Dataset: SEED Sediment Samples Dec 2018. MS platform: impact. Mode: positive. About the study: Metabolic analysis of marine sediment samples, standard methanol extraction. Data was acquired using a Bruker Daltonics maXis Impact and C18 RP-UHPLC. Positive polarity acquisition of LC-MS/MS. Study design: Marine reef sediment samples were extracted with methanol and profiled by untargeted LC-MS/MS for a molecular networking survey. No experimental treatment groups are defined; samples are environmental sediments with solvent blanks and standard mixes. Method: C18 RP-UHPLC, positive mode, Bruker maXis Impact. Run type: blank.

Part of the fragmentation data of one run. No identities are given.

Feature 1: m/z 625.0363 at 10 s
strong (>30%): 622.0286
medium (5-30%): 623.0316 540.0061
weak (<5%): 477.9896 558.0159

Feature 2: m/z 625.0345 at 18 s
strong (>30%): 622.0287
medium (5-30%): 623.0316 540.0059
weak (<5%): 477.9899 558.0168

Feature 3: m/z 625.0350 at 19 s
strong (>30%): 622.0289
medium (5-30%): 623.0314 540.0064
weak (<5%): 477.9894 558.0164

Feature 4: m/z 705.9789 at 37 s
strong (>30%): 644.0111 705.9786
medium (5-30%): 602.0198 645.0095 622.0261

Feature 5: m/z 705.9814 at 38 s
strong (>30%): 644.0104 705.9850
medium (5-30%): 645.0112 602.0243 582.0260 603.0280

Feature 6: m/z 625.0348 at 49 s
strong (>30%): 622.0288
medium (5-30%): 623.0315 540.0062
weak (<5%): 477.9897 558.0164 393.9711

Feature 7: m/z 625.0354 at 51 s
strong (>30%): 622.0286
medium (5-30%): 623.0317 540.0061
weak (<5%): 477.9897 558.0173

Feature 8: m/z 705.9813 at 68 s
strong (>30%): 644.0113 705.9816
medium (5-30%): 602.0240 645.0057 582.0134 603.0125

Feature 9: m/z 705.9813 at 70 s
strong (>30%): 644.0104 705.9788 602.0222
medium (5-30%): 645.0026 603.0230 685.9883 622.0308

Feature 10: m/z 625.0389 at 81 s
strong (>30%): 622.0290
medium (5-30%): 623.0316 540.0068
weak (<5%): 558.0172 477.9894

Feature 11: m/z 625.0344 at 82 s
strong (>30%): 622.0291
medium (5-30%): 623.0318 540.0068
weak (<5%): 477.9904 558.0164

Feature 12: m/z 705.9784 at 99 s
strong (>30%): 644.0098 705.9827 602.0236
medium (5-30%): 645.0189 582.0255 82.9444 84.9602 685.9793

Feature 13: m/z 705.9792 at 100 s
strong (>30%): 644.0089 705.9836
medium (5-30%): 602.0220 645.0123 622.0240
weak (<5%): 646.0079

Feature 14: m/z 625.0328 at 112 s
strong (>30%): 622.0287
medium (5-30%): 623.0313 540.0063
weak (<5%): 477.9897 558.0179

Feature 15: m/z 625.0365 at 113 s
strong (>30%): 622.0287
medium (5-30%): 623.0316 540.0063 477.9896
weak (<5%): 558.0161 475.9939

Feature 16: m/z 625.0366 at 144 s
strong (>30%): 622.0289
medium (5-30%): 623.0320 540.0062
weak (<5%): 477.9895 558.0165

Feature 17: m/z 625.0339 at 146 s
strong (>30%): 622.0291
medium (5-30%): 623.0316 540.0065
weak (<5%): 477.9891 558.0165

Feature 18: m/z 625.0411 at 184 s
strong (>30%): 622.0289
medium (5-30%): 623.0318 540.0060
weak (<5%): 477.9904 558.0166

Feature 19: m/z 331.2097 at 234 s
strong (>30%): 331.2085
medium (5-30%): 329.1955
weak (<5%): 243.1558

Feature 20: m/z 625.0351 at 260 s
strong (>30%): 622.0292
medium (5-30%): 623.0316 540.0061
weak (<5%): 477.9900 558.0165

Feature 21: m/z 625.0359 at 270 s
strong (>30%): 622.0290
medium (5-30%): 623.0315 540.0068
weak (<5%): 477.9904 558.0164

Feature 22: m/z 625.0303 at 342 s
strong (>30%): 622.0291
medium (5-30%): 623.0315 540.0064
weak (<5%): 558.0174 477.9884

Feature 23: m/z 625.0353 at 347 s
strong (>30%): 622.0288
medium (5-30%): 623.0316 540.0059
weak (<5%): 477.9901 558.0175

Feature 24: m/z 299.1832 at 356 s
strong (>30%): 299.1842 284.2941 88.0757 102.0906
medium (5-30%): 253.1758 240.2686 285.2993 106.0859

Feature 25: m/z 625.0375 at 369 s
strong (>30%): 622.0289
medium (5-30%): 623.0318 540.0070
weak (<5%): 477.9886 558.0172

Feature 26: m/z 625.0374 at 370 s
strong (>30%): 622.0286
medium (5-30%): 623.0310 540.0063
weak (<5%): 558.0151 477.9900

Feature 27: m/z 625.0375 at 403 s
strong (>30%): 622.0290
medium (5-30%): 623.0325 540.0062
weak (<5%): 477.9883 558.0159

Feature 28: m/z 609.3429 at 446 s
strong (>30%): 609.3402
medium (5-30%): 200.9499
weak (<5%): 226.9464 64.9790

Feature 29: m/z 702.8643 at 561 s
strong (>30%): 226.9513
medium (5-30%): 158.9636 200.9512 362.9231 90.9759 362.8521 227.9546 226.8784 430.9147 320.8622 252.8753 294.8651 310.8347

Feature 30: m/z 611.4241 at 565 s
strong (>30%): 609.3415 200.9516 611.4230
medium (5-30%): 336.9283 226.9518 158.9637
weak (<5%): 216.9286

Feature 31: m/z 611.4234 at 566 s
strong (>30%): 609.3408 200.9524 611.4237
medium (5-30%): 336.9286
weak (<5%): 216.9238 226.9527 64.9813 283.2678

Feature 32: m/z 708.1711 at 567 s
strong (>30%): 708.1694 200.9516
medium (5-30%): 226.9492 90.9758 336.9270 310.9264 378.9134 242.9435 174.9535 410.8702 706.4713 140.0676 158.9672 234.9111 436.7856 404.9186 369.7941

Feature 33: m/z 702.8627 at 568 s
strong (>30%): 226.9501
medium (5-30%): 158.9618 200.9509 227.9554 362.9324 90.9765 362.8555 294.8656 294.9370
weak (<5%): 159.9683 430.8516

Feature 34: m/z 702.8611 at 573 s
strong (>30%): 226.9512
medium (5-30%): 158.9636 200.9514 362.9262 90.9745 294.8652 362.8445 430.9125 294.9395 184.8884
weak (<5%): 644.0109 430.8398 352.8013 699.4567

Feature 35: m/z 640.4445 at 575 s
strong (>30%): 640.4438 200.9531 311.2954 283.2644
medium (5-30%): 184.8889 310.8329 638.6085 226.9521 158.9646 174.9527 637.1270
weak (<5%): 320.8600 371.8228

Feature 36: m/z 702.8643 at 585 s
strong (>30%): 226.9508
medium (5-30%): 158.9639 362.9284 200.9521 362.8518 294.9407 294.8688 90.9768 669.4666 226.8767
weak (<5%): 430.9171 430.8413 310.9329 227.9532

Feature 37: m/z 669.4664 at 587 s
strong (>30%): 669.4658 226.9520 200.9524
medium (5-30%): 158.9635 216.9230 311.2966 90.9781 326.8980 667.4019 310.9296 227.9551 362.9230 218.9136 252.8757
weak (<5%): 394.8816

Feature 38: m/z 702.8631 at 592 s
strong (>30%): 226.9519
medium (5-30%): 158.9631 362.9269 200.9490 294.9374 90.9761 430.9135
weak (<5%): 362.8537 226.8793 216.9242

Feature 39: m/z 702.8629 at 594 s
strong (>30%): 226.9514
medium (5-30%): 158.9653 362.9261 200.9524 294.9387 430.9153 90.9787 216.9215 699.4922
weak (<5%): 700.0015 227.9538 252.8751

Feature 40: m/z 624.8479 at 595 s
strong (>30%): 622.0288
medium (5-30%): 623.0323 540.0080
weak (<5%): 558.0164

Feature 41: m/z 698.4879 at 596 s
strong (>30%): 226.9511 698.4888
medium (5-30%): 158.9641 200.9528 362.9225 218.9229 294.8670
weak (<5%): 90.9764 695.4690 216.9263 184.8879 430.9160

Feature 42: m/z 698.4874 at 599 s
strong (>30%): 226.9510 698.4870 158.9632
medium (5-30%): 200.9523 362.9292 294.9380 90.9770 218.9203 430.8421 294.8600
weak (<5%): 362.8473 226.8769 244.9675 430.9078

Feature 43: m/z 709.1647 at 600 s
strong (>30%): 200.9519 709.1639 226.9533
medium (5-30%): 707.1685 336.9297 158.9637 216.9190 378.9107 242.9405 90.9771 232.9085 310.9254 300.9033 64.9792 707.4531 446.8918 174.9543 320.8674
weak (<5%): 651.8998

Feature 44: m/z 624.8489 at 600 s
strong (>30%): 622.0299
medium (5-30%): 623.0322 540.0060
weak (<5%): 226.9512 477.9890 558.0166

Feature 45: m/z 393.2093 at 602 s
strong (>30%): 393.2113
medium (5-30%): 90.9785 391.1974 158.9676 226.9508 184.8877

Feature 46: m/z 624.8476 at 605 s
strong (>30%): 622.0295
medium (5-30%): 623.0331 540.0071
weak (<5%): 226.9507 477.9904 475.9948 216.9229

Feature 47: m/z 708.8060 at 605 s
strong (>30%): 200.9525 226.9498
medium (5-30%): 336.9271 158.9647 707.1619 90.9753 216.9210 218.9211 232.9132 404.9134
weak (<5%): 132.9921 378.9112 514.8844 174.9511 378.8210 438.8807 336.8537

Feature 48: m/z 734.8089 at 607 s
strong (>30%): 226.9513 200.9514 158.9643
medium (5-30%): 90.9781 362.9277 216.9229 227.9572 336.9238 294.9399 326.8954 430.9070 394.8849
weak (<5%): 598.8516

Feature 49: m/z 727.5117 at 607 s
strong (>30%): 727.5049 226.9505 216.9231
medium (5-30%): 320.8636 158.9640 685.4329 200.9532 218.9165 90.9765 686.4451 252.8756 456.8413 388.8522 352.9012
weak (<5%): 318.8716 692.3887 430.9214 725.4385

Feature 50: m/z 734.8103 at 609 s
strong (>30%): 226.9513 158.9634 200.9520
medium (5-30%): 336.9290 216.9236 362.9245 394.8882 90.9758 218.9193 326.9012 462.8706
weak (<5%): 430.9119

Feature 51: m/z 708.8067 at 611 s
strong (>30%): 200.9518 226.9529 336.9275
medium (5-30%): 158.9644 707.1687 216.9213 232.9123 268.9408 437.1861 368.8830 378.9120 80.9486 404.9059 310.8319
weak (<5%): 218.9226 310.9319 242.9415 300.8988

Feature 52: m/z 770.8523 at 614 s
strong (>30%): 226.9510 158.9637
medium (5-30%): 362.9258 200.9517 430.9180 294.9388 216.9232 90.9756

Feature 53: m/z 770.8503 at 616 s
strong (>30%): 226.9518
medium (5-30%): 362.9259 158.9634 200.9530 294.9427 430.9134 90.9774
weak (<5%): 227.9535 218.9205 216.9244

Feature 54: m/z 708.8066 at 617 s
strong (>30%): 200.9526 226.9523
medium (5-30%): 336.9270 158.9636 216.9232 707.1721 232.9126 310.9323 90.9759 706.4743 378.9162 404.9258 140.0677 218.9185 242.9389
weak (<5%): 174.9538 252.8785

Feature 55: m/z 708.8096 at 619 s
strong (>30%): 200.9521 226.9510 336.9262 216.9245 158.9646
medium (5-30%): 707.1743 90.9777 268.9456 310.9247 378.9097 404.9159 371.1629 174.9532 310.8326 232.9035

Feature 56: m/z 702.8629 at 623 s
strong (>30%): 226.9516
medium (5-30%): 158.9630 362.9237 90.9767 200.9519
weak (<5%): 294.9379 227.9559

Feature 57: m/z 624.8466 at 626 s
strong (>30%): 622.0297
medium (5-30%): 623.0325 226.9519 540.0065 216.9229 158.9639
weak (<5%): 558.0176 475.9943 477.9919

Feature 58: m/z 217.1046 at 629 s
strong (>30%): 217.1053
medium (5-30%): 80.9485
weak (<5%): 82.9486

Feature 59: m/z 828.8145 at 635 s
strong (>30%): 226.9519 216.9229 352.8974
medium (5-30%): 420.8822 158.9635 362.9278 218.9204 422.8827 294.9384 430.9124 354.8963 200.9501 90.9768 488.8745 227.9524 284.9076
weak (<5%): 336.9308 556.8614

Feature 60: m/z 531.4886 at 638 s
strong (>30%): 531.4856 200.9514 90.9772
medium (5-30%): 158.9644 226.9532 190.9232
weak (<5%): 132.9852 64.9775 529.3705 208.8891

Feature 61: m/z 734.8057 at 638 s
strong (>30%): 226.9509 200.9517
medium (5-30%): 158.9632 90.9768 362.9279 216.9198 227.9529 430.9151 404.9201 326.8965
weak (<5%): 190.9243 352.8989 218.9198 336.9268 294.9347 368.8864 394.8786

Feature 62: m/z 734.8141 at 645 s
strong (>30%): 226.9514 200.9519
medium (5-30%): 158.9639 216.9239 362.9282 294.9349 90.9767 430.9150 394.8848 326.9003 227.9536
weak (<5%): 132.9859 462.8807 556.8685 336.9321 339.0014 218.9188

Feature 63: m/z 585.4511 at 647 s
strong (>30%): 585.4463 158.9641 226.9500 200.9517 216.9231 90.9776
medium (5-30%): 583.3981 582.4141 190.9258 243.9473 583.2964 80.9455 315.1920 312.0099
